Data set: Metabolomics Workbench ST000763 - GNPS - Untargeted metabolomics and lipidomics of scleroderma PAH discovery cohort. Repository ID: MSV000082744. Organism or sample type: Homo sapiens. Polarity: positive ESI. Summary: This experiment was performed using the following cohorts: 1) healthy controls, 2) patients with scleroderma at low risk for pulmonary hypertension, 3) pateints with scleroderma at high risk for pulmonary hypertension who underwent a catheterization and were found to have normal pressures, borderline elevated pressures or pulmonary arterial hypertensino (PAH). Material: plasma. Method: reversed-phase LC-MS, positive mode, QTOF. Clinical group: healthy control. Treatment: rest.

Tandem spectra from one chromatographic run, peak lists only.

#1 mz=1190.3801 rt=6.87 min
strong (>30%): 786.5981 808.5770 1190.3771
medium (5-30%): 184.0735 749.5048 787.6049 809.5829

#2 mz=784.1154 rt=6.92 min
strong (>30%): 184.0733
medium (5-30%): 185.0768
weak (<5%): 125.0003 628.5435 781.5562

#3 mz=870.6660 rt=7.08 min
strong (>30%): 812.6147
medium (5-30%): 184.0734 870.6644

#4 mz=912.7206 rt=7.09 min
strong (>30%): 812.6182 813.6174
medium (5-30%): 184.0726 912.7178

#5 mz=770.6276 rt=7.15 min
strong (>30%): 184.0740 629.5504

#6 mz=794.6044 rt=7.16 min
strong (>30%): 653.5497 794.5974
medium (5-30%): 184.0738

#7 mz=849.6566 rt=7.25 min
strong (>30%): 184.0726 791.6196
medium (5-30%): 185.0756 666.5642 762.5948 789.6152 790.5491 790.6072 791.5804 810.5510 810.5998 811.5962
weak (<5%): 627.5270 666.5350 788.6182 811.6520 811.6843 846.9095

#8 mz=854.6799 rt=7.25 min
strong (>30%): 796.6182
medium (5-30%): 184.0718 219.1739 854.6691
weak (<5%): 784.5298

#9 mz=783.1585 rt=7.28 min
strong (>30%): 184.0736
medium (5-30%): 185.0880 599.5638 723.5410

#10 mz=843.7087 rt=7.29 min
strong (>30%): 184.0731 785.6489 787.5990

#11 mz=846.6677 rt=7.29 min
strong (>30%): 788.6171
medium (5-30%): 184.0738

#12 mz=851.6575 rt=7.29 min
strong (>30%): 184.0734 752.5598 791.5078
medium (5-30%): 185.0798 361.2801 392.2869 611.5374 752.5964 764.5970 788.5691 788.6229 792.5128 792.5514 792.5812 792.6408 793.6465 795.6111 848.9149

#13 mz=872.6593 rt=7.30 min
strong (>30%): 814.6263 872.6514
medium (5-30%): 184.0743 789.6218
weak (<5%): 219.1768 813.6286

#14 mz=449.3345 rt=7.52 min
strong (>30%): 419.3120
medium (5-30%): 59.0638 162.9431 262.2543 410.3034 410.3221 419.8094 449.3358
weak (<5%): 222.0205 381.1550

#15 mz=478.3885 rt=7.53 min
strong (>30%): 88.0767 88.1136 478.3852
medium (5-30%): 70.0674 249.0676 379.2121
weak (<5%): 84.0839 395.2170

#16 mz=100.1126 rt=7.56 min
strong (>30%): 55.0582 83.0881 100.1143
weak (<5%): 53.0422

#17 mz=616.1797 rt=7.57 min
strong (>30%): 616.1790
medium (5-30%): 557.1708
weak (<5%): 557.1447

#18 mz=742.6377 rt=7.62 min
strong (>30%): 184.0739 627.5329 699.4960
medium (5-30%): 100.1127 406.3043 601.5016 601.5432 689.4858 707.4855 707.5324 707.5962 725.5030

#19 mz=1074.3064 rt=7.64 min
strong (>30%): 1074.3042
medium (5-30%): 355.0667 371.0985 430.0937 431.0900 447.1299 504.1098 1039.2422
weak (<5%): 342.0295 373.1060 431.0719 445.1096 445.1245

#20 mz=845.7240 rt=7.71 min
strong (>30%): 787.6673
medium (5-30%): 184.0737 845.7150

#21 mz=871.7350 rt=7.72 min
strong (>30%): 813.6822
medium (5-30%): 184.0735 871.7265
weak (<5%): 811.6602

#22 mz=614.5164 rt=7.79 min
strong (>30%): 100.1131 614.5186
medium (5-30%): 281.0139 429.2439 563.3383 579.3724
weak (<5%): 83.0856 83.0954 177.1238 224.9520 266.9962 295.0295 309.0531 313.2781 521.2481 554.4581 555.1512 597.3750

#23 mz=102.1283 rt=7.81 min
strong (>30%): 60.0478 102.1296
medium (5-30%): 58.0675 60.0846 74.0993

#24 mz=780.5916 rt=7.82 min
strong (>30%): 780.5845
medium (5-30%): 361.2717 420.3238 639.5734
weak (<5%): 184.0737 203.1792 269.2272 322.3456 335.3291 389.3054 392.2932 484.2773 494.3565 575.5184 597.4831 721.4794 762.5786

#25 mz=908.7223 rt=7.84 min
strong (>30%): 850.6638
medium (5-30%): 184.0723 908.7169

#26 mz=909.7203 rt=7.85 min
strong (>30%): 792.6677 851.6703 909.7239
medium (5-30%): 184.0734 264.2689 630.6172 810.6806 850.6675
weak (<5%): 612.6047 648.6248 810.5978

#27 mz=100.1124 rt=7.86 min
strong (>30%): 55.0578 83.0877 100.1143
weak (<5%): 53.0426

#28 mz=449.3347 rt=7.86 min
strong (>30%): 59.0633 449.3371
weak (<5%): 350.3407

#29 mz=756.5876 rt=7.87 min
strong (>30%): 756.5833
medium (5-30%): 184.0731 337.2735 420.3241 615.5602
weak (<5%): 311.2703 335.3397 365.3111 418.3177 460.2826 465.3538 551.5124 615.5891 738.5596

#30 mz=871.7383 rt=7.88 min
strong (>30%): 813.6817
medium (5-30%): 184.0724 813.6184 871.7333

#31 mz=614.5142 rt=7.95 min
strong (>30%): 579.5242
medium (5-30%): 313.2751 314.2774 315.2802 339.2865 340.2917 341.2956 578.5206 597.5414

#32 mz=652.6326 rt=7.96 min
strong (>30%): 355.2840 379.2841 575.5045 652.6350
medium (5-30%): 59.0636 245.2238 263.2391 337.2699 353.2701 381.2968 409.3360 435.3420 463.3648 519.4318 547.4752 553.5651 617.5395 634.6191

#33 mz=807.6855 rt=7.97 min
strong (>30%): 807.6889
medium (5-30%): 624.6208 748.6135
weak (<5%): 184.0715 387.2869 388.2913 420.3228 421.3258 448.3600 624.5023 643.5330 666.5566 666.5865 748.4918 748.5386 789.6071

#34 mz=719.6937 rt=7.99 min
strong (>30%): 321.2106 602.5823 659.4902
medium (5-30%): 236.2375 584.5723 620.5930 719.7015
weak (<5%): 254.2461 377.2376 572.5718

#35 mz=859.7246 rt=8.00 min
strong (>30%): 801.6819 859.7222
medium (5-30%): 184.0729

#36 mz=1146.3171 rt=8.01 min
strong (>30%): 1146.3250
medium (5-30%): 281.0500 355.0690 371.1013 429.0906 445.1201 1111.2845
weak (<5%): 207.0380 221.0855 266.9986 295.1018 341.0159 503.1115 519.1423 577.1132 835.6716 836.1713 873.1920

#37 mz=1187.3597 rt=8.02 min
strong (>30%): 1187.3701
medium (5-30%): 876.1181 877.1605
weak (<5%): 56.9374 59.0616 282.2737 846.1144 876.6320 876.6675 877.1043

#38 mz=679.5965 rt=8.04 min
strong (>30%): 59.0632 379.2855 380.2874 381.3002 382.3033 602.5223
medium (5-30%): 263.2383 580.5937 662.5401
weak (<5%): 264.2377 265.2525 581.5408 601.5087 603.5891

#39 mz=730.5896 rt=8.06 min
strong (>30%): 730.5869
medium (5-30%): 184.0748 339.2873 645.5300
weak (<5%): 59.0655 149.1254 337.2782 341.3084 369.3442 392.2820 392.3001 411.3096 420.3147 552.4973 589.5706

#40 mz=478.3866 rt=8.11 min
strong (>30%): 88.1134 478.3822
medium (5-30%): 88.0762 377.2328
weak (<5%): 267.0011 391.2795 427.3177 461.3075

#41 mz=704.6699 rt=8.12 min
strong (>30%): 184.0728 704.6652
medium (5-30%): 59.0629 185.0772 628.6073
weak (<5%): 59.0688 100.1135 335.2185 369.3609 370.3579 589.5505 605.5859 605.6058 646.5918 686.5766 687.5348

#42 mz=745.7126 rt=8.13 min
strong (>30%): 628.5998
medium (5-30%): 262.2524 264.2701 604.5354 610.5890 646.6141 745.7156
weak (<5%): 184.0744

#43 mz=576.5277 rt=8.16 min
strong (>30%): 559.3937 559.4757 574.6678 576.5319
medium (5-30%): 147.1126 236.2392 559.3738

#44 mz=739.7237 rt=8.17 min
strong (>30%): 640.6234
medium (5-30%): 282.2697 370.3633 604.5241 604.6126 622.5917 622.6105 622.6365 739.7330
weak (<5%): 369.3459 581.5363 722.6105

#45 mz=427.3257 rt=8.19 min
strong (>30%): 418.3196 427.3275
medium (5-30%): 83.0873 100.1134 118.9225 162.9485 264.2675
weak (<5%): 86.0968 104.1074 180.9479 184.0761 222.0219 322.2092 376.3948 406.3340

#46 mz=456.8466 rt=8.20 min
strong (>30%): 427.3332 456.8531
medium (5-30%): 162.9498 222.0247 264.2750 418.3239 427.3080 427.8285

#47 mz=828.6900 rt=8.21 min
strong (>30%): 810.6794 828.6855
medium (5-30%): 184.0728 630.6166 648.6244
weak (<5%): 264.2685 618.6179 632.6351 666.6374 816.6957

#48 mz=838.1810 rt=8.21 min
strong (>30%): 654.6154 778.6064
medium (5-30%): 655.6141 779.6057 838.1818

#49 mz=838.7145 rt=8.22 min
strong (>30%): 655.6153 779.6087
medium (5-30%): 654.6136 778.5999

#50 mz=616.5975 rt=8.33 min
strong (>30%): 581.5381 616.5958
medium (5-30%): 262.2530 313.2743 314.2772 315.2791 341.3055 342.3070 343.3083 598.5902
weak (<5%): 250.2527 280.2655 328.2937 329.2949 599.5500

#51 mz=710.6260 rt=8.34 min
strong (>30%): 710.6263
medium (5-30%): 100.1129 593.6057 610.6065 611.6125 692.6589
weak (<5%): 59.0632 74.0984 88.1136 265.2705 339.2839 575.5894 605.5803 605.6123 650.4669 669.2276 674.6400 692.6311

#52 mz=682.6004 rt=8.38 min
strong (>30%): 682.5984
medium (5-30%): 59.0627 381.2967 382.2998 383.3076 605.5396
weak (<5%): 266.2570 313.2634 382.3276 492.4097 493.4414 521.4479 605.6176 623.6107 665.4495 665.4595 665.4844 665.5622

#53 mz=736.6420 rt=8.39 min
strong (>30%): 736.6392
medium (5-30%): 100.1128 336.1865 369.3551 631.6198 676.4794 701.5763 719.5967
weak (<5%): 88.1150 264.2678 265.2701 431.2847 431.3038 630.6160 649.6119 649.6299 692.5895 734.2739

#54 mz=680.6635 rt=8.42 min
strong (>30%): 381.2994 603.5313 680.6599
medium (5-30%): 59.0634 383.3146 407.3141 547.4697 575.5013 663.4514
weak (<5%): 265.2529 435.3470 663.5563

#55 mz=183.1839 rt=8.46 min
strong (>30%): 183.1836
medium (5-30%): 99.0586 101.1078 141.0992
weak (<5%): 55.0596 59.0648 84.0834 137.0689

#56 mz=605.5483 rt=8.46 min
strong (>30%): 236.2367 237.2392 587.5936
medium (5-30%): 215.1377 224.2381 225.2407 250.2511 251.2577 254.2477 255.2520 264.2674 265.2665 279.1092 283.2835 335.1730 368.3862 369.4025 575.5931

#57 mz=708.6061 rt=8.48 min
strong (>30%): 708.6109
medium (5-30%): 631.6311 663.4452
weak (<5%): 59.0646 60.0746 88.1147 262.2554 339.2898 410.3390 465.3848 489.3965 490.3994 495.2716 558.5242 607.4050 649.5355 667.2217 691.4762

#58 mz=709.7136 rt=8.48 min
strong (>30%): 604.6009 709.7116
medium (5-30%): 88.1135 236.2374 586.5887 622.6154
weak (<5%): 254.2495 282.2675 592.5898 664.4666

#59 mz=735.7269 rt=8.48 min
strong (>30%): 630.6175 735.7311
medium (5-30%): 88.1137 262.2521 264.2688 618.6251 636.6277 648.6293
weak (<5%): 184.0762 280.2652 282.2776 600.6172 612.6017 612.6215

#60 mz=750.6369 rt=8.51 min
strong (>30%): 88.1135 100.1105 632.6265 633.6317 650.6355 651.6410 750.6287
medium (5-30%): 88.0799 262.2572 263.2546 264.2633 282.2762 369.3485 549.4861 630.6122 631.6083 633.6088 663.4486
